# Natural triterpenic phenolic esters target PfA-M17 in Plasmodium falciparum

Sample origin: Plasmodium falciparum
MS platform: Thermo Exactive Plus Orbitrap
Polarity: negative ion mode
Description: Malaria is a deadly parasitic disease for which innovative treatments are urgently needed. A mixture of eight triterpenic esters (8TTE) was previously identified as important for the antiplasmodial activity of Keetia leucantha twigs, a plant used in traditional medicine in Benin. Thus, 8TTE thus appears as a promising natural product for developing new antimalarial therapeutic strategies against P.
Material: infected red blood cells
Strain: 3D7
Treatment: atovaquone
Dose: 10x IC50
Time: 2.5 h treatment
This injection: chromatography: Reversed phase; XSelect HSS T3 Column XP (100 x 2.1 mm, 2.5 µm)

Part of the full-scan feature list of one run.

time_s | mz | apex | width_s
1071 | 529.349 | 6.5e5 | 6
1072 | 395.291 | 2.4e6 | 6
1072 | 459.308 | 1.6e6 | 12
1072 | 597.412 | 9.3e5 | 5
1072 | 510.391 | 8.3e5 | 7
1073 | 255.124 | 2.3e6 | 5
1074 | 282.244 | 1.3e6 | 5
1074 | 355.224 | 5.8e5 | 18
1074 | 343.260 | 3.2e6 | 12
1074 | 573.412 | 2.0e6 | 5
1075 | 406.279 | 9.2e5 | 6
1075 | 599.464 | 6.9e5 | 6
1075 | 581.453 | 5.2e5 | 8
1076 | 533.417 | 1.1e6 | 4
1076 | 362.272 | 9.4e5 | 6
1076 | 499.448 | 8.4e5 | 8
1076 | 547.433 | 6.9e5 | 6
1076 | 254.176 | 6.2e5 | 15
1076 | 351.033 | 5.6e5 | 4
1076 | 459.380 | 5.5e5 | 7
1076 | 601.516 | 8.5e5 | 4
1076 | 584.500 | 7.4e5 | 9
1076 | 512.443 | 5.3e5 | 6
1077 | 517.422 | 5.0e6 | 6
1077 | 585.521 | 3.1e6 | 5
1077 | 543.401 | 2.2e6 | 6
1077 | 515.297 | 1.8e6 | 8
1077 | 541.349 | 1.8e6 | 8
1077 | 399.359 | 1.4e6 | 7
1077 | 509.432 | 1.3e6 | 4
1077 | 475.302 | 8.0e5 | 7
1077 | 285.253 | 7.7e5 | 6
1077 | 401.338 | 7.1e5 | 14
1077 | 443.385 | 4.0e6 | 8
1077 | 557.417 | 3.1e6 | 6
1077 | 529.422 | 1.7e6 | 12
1077 | 301.213 | 1.5e6 | 7
1077 | 285.258 | 1.4e6 | 7
1077 | 353.049 | 1.3e6 | 5
1077 | 499.412 | 9.2e5 | 7
1077 | 487.302 | 8.4e5 | 8
1077 | 460.364 | 7.8e5 | 7
1077 | 583.469 | 6.5e5 | 8
1077 | 380.247 | 6.1e5 | 7
1078 | 531.438 | 2.1e6 | 8
1078 | 366.262 | 1.6e6 | 10
1078 | 568.505 | 1.0e6 | 7
1078 | 320.236 | 9.6e5 | 6
1078 | 591.508 | 9.4e5 | 6
1078 | 302.261 | 7.3e5 | 3
1078 | 348.164 | 6.5e5 | 8
1078 | 496.401 | 6.2e5 | 6
1078 | 266.176 | 5.3e6 | 6
1078 | 527.406 | 5.1e6 | 7
1078 | 485.287 | 5.0e6 | 6
1078 | 344.280 | 2.1e6 | 8
1078 | 514.411 | 1.7e6 | 6
1078 | 526.459 | 1.2e6 | 6
1078 | 482.205 | 5.2e5 | 8
1079 | 514.458 | 3.2e6 | 6
1079 | 390.284 | 2.4e6 | 8
1079 | 289.165 | 1.4e6 | 8
1079 | 389.288 | 1.1e6 | 8
1079 | 489.318 | 8.2e5 | 8
1079 | 555.437 | 8.2e5 | 6
1079 | 360.292 | 6.7e5 | 7
1079 | 458.349 | 6.5e5 | 8
1079 | 545.453 | 5.1e5 | 7
1079 | 289.212 | 4.5e6 | 7
1079 | 497.432 | 3.3e6 | 10
1079 | 282.172 | 1.6e6 | 6
1079 | 492.417 | 1.4e6 | 6
1079 | 483.307 | 1.2e6 | 7
1079 | 344.208 | 1.0e6 | 8
1079 | 486.318 | 5.6e5 | 6
1080 | 653.558 | 1.0e6 | 6
1080 | 528.438 | 9.4e5 | 6
1080 | 500.334 | 8.0e5 | 6
1080 | 302.160 | 7.1e5 | 7
1080 | 453.442 | 6.7e5 | 6
1080 | 501.318 | 6.3e5 | 6
1081 | 542.453 | 2.5e6 | 6
1081 | 384.239 | 1.4e6 | 4
1081 | 359.291 | 8.8e5 | 9
1081 | 360.239 | 6.8e5 | 6
1081 | 252.197 | 6.4e5 | 6
1081 | 357.276 | 6.5e5 | 5
1081 | 357.239 | 6.1e5 | 15
1082 | 312.182 | 5.3e6 | 6
1082 | 466.292 | 2.7e6 | 5
1082 | 257.187 | 2.3e6 | 7
1082 | 318.192 | 1.4e6 | 7
1082 | 543.438 | 1.2e6 | 7
1082 | 511.339 | 1.1e6 | 6
1082 | 635.656 | 6.6e5 | 6
1082 | 457.401 | 5.8e5 | 12
1082 | 508.412 | 1.4e6 | 6
1082 | 524.406 | 5.6e5 | 6
1082 | 285.226 | 5.5e5 | 7
1083 | 553.459 | 2.5e6 | 5
1083 | 340.249 | 8.9e5 | 6
1083 | 268.192 | 5.1e6 | 5
1083 | 485.323 | 1.8e6 | 11
1083 | 524.370 | 7.6e5 | 34
1083 | 357.312 | 7.4e5 | 8
1083 | 396.275 | 5.8e5 | 4
1083 | 345.239 | 5.2e5 | 8
1084 | 328.213 | 3.7e6 | 6
1084 | 466.328 | 2.2e6 | 3
1084 | 527.443 | 2.0e6 | 4
1084 | 511.375 | 1.2e6 | 4
1084 | 328.176 | 1.1e6 | 7
1084 | 529.386 | 9.4e5 | 4
1084 | 447.298 | 9.0e5 | 4
1084 | 582.412 | 7.8e5 | 4
1084 | 485.359 | 1.8e6 | 4
1084 | 274.166 | 1.8e6 | 26
1084 | 565.458 | 1.7e6 | 4
1084 | 523.375 | 8.2e5 | 3
1084 | 601.443 | 7.8e5 | 4
1084 | 388.270 | 6.1e5 | 4
1084 | 278.153 | 5.3e5 | 4
1085 | 316.213 | 5.2e6 | 5
1085 | 284.224 | 2.2e6 | 4
1085 | 264.137 | 1.5e6 | 5
1085 | 457.328 | 1.4e6 | 15
1085 | 452.313 | 6.6e5 | 4
1085 | 368.244 | 5.3e5 | 4
1086 | 310.166 | 1.0e6 | 5
1086 | 365.244 | 8.5e5 | 6
1086 | 275.186 | 7.0e5 | 6
1086 | 441.297 | 6.1e5 | 31
1086 | 495.344 | 3.2e6 | 4
1086 | 369.312 | 7.8e5 | 12
1087 | 439.318 | 3.3e6 | 4
1087 | 301.177 | 8.7e5 | 5
1087 | 459.308 | 8.2e5 | 16
1087 | 386.328 | 7.0e5 | 7
1087 | 497.323 | 6.9e5 | 9
1087 | 522.355 | 6.8e5 | 9
1088 | 525.354 | 3.4e6 | 8
1088 | 469.292 | 1.9e6 | 8
1088 | 308.148 | 1.6e6 | 8
1088 | 483.308 | 1.0e6 | 13
1088 | 538.349 | 5.2e5 | 8
1088 | 499.303 | 2.5e6 | 9
1088 | 476.282 | 1.1e6 | 6
1088 | 465.296 | 9.1e5 | 5
1088 | 262.121 | 8.3e5 | 8
1088 | 434.303 | 8.1e5 | 8
1088 | 413.349 | 6.6e5 | 6
1088 | 482.287 | 5.3e5 | 5
1089 | 596.464 | 7.3e5 | 10
1089 | 454.283 | 6.5e5 | 4
1089 | 346.187 | 6.1e5 | 5
1090 | 485.287 | 7.3e5 | 5
1090 | 511.411 | 5.3e6 | 6
1090 | 475.279 | 4.7e6 | 6
1090 | 473.323 | 3.5e6 | 16
1090 | 287.197 | 2.3e6 | 7
1090 | 253.192 | 1.7e6 | 6
1090 | 480.344 | 1.1e6 | 6
1090 | 454.327 | 8.8e5 | 7
1090 | 491.349 | 7.1e5 | 5
1090 | 500.306 | 6.6e5 | 9
1090 | 288.163 | 6.5e5 | 8
1090 | 556.360 | 5.8e5 | 10
1091 | 300.182 | 3.2e6 | 13
1091 | 540.365 | 1.9e6 | 8
1091 | 424.091 | 1.4e6 | 9
1091 | 261.171 | 1.2e6 | 7
1091 | 539.334 | 7.6e5 | 10
1091 | 400.234 | 7.5e5 | 10
1091 | 569.526 | 2.9e6 | 5
1091 | 345.280 | 2.5e6 | 4
1091 | 484.339 | 2.1e6 | 8
1091 | 482.360 | 5.5e5 | 9
1092 | 332.170 | 2.1e6 | 11
1092 | 443.313 | 1.5e6 | 6
1092 | 256.228 | 9.7e5 | 6
1092 | 366.262 | 5.5e5 | 8
1092 | 471.307 | 3.5e6 | 6
1092 | 470.323 | 1.6e6 | 10
1092 | 443.386 | 8.5e5 | 12
1092 | 331.173 | 8.5e5 | 12
1092 | 555.328 | 5.2e5 | 5
1093 | 529.349 | 4.2e6 | 6
1093 | 523.339 | 4.2e6 | 6
1093 | 315.265 | 8.7e5 | 7
1093 | 624.532 | 7.6e5 | 6
1093 | 512.370 | 6.0e5 | 14
1093 | 542.454 | 5.5e5 | 4
1093 | 438.286 | 5.3e5 | 5
1093 | 317.208 | 4.3e6 | 7
1093 | 282.244 | 1.5e6 | 6
1093 | 457.401 | 9.1e5 | 7
1094 | 362.219 | 1.1e6 | 6
1094 | 451.318 | 9.3e5 | 7
1094 | 401.338 | 7.5e5 | 11
1094 | 264.137 | 6.4e5 | 13
